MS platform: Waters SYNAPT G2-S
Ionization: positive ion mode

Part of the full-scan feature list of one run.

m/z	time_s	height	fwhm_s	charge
139.087	71	6.5e2	6	-
261.145	71	6.4e2	4	-
186.019	71	4.8e2	7	-
203.049	71	4.1e2	6	-
160.097	72	7.2e3	5	-
182.080	72	3.4e3	4	-
382.149	72	2.9e3	6	-
215.139	72	2.6e3	4	-
313.150	72	2.1e3	6	-
146.061	72	1.9e3	4	-
228.086	72	1.7e3	6	-
129.103	72	1.7e3	4	-
158.118	72	1.6e3	7	-
255.134	72	1.1e3	5	-
302.067	72	1.0e3	5	-
202.118	72	9.5e2	6	-
432.148	72	9.3e2	3	-
124.076	72	9.2e2	4	-
665.143	72	9.1e2	5	-
242.114	72	8.8e2	5	-
449.230	72	5.4e2	4	-
572.747	72	5.1e2	3	-
318.040	72	4.0e2	4	-
198.075	73	6.9e3	7	1
156.114	73	2.7e3	3	-
205.053	73	2.6e3	4	-
152.034	73	2.4e3	4	-
222.079	73	2.1e3	4	-
147.046	73	1.9e3	4	-
483.121	73	1.7e3	4	-
137.060	73	1.4e3	5	-
154.050	73	1.4e3	5	-
347.156	73	1.2e3	4	-
152.057	73	9.1e2	4	-
114.055	73	8.9e2	12	-
170.044	73	6.4e2	4	-
501.229	73	5.5e2	8	-
264.088	73	4.6e2	6	-
358.110	73	4.4e2	5	-
265.085	74	4.0e3	5	-
353.084	74	3.1e3	3	-
342.081	74	2.0e3	5	-
184.108	74	1.8e3	5	-
169.050	74	1.7e3	3	-
343.161	74	1.7e3	9	-
240.086	74	1.7e3	5	-
218.103	74	1.4e3	5	-
219.080	74	1.2e3	4	-
171.077	74	1.0e3	4	-
168.030	74	7.3e2	6	-
244.063	74	5.7e2	6	-
243.097	74	5.2e2	7	-
175.087	75	6.5e3	3	-
283.128	75	5.3e3	4	-
301.139	75	4.1e3	5	-
230.113	75	2.7e3	5	-
158.060	75	2.6e3	3	-
149.071	75	2.5e3	3	-
237.123	75	2.4e3	4	-
151.087	75	2.2e3	4	-
214.108	75	1.9e3	4	-
137.046	75	1.3e3	6	-
304.101	75	5.3e2	9	-
144.066	76	7.4e3	7	1
122.025	76	6.8e3	4	-
192.032	76	6.7e3	6	-
184.097	76	6.4e3	3	-
215.102	76	5.9e3	4	-
128.071	76	5.3e3	4	-
260.149	76	3.6e3	3	-
240.036	76	3.6e3	3	-
127.087	76	3.4e3	4	-
212.103	76	2.4e3	4	-
254.112	76	2.4e3	5	-
262.017	76	1.9e3	4	-
265.155	76	1.6e3	4	-
291.084	76	1.5e3	7	-
159.065	76	1.5e3	9	-
140.035	76	1.0e3	3	-
166.098	76	8.0e2	3	-
133.050	76	7.6e2	5	-
313.053	76	6.9e2	4	-
529.224	76	6.4e2	6	-
146.027	76	5.8e2	5	-
156.077	76	4.8e2	5	-
329.144	76	4.2e2	8	-
256.081	77	6.7e3	3	-
438.196	77	5.9e3	4	-
289.049	77	3.3e3	4	-
456.207	77	2.8e3	5	1
333.112	77	2.8e3	4	1
243.043	77	2.4e3	4	-
160.079	77	1.9e3	3	-
168.066	77	1.8e3	6	-
261.054	77	1.0e3	5	-
302.134	77	5.9e2	14	-
162.022	78	4.4e3	5	-
414.198	78	2.1e3	5	-
121.065	78	1.5e3	4	-
207.115	78	1.0e3	6	-
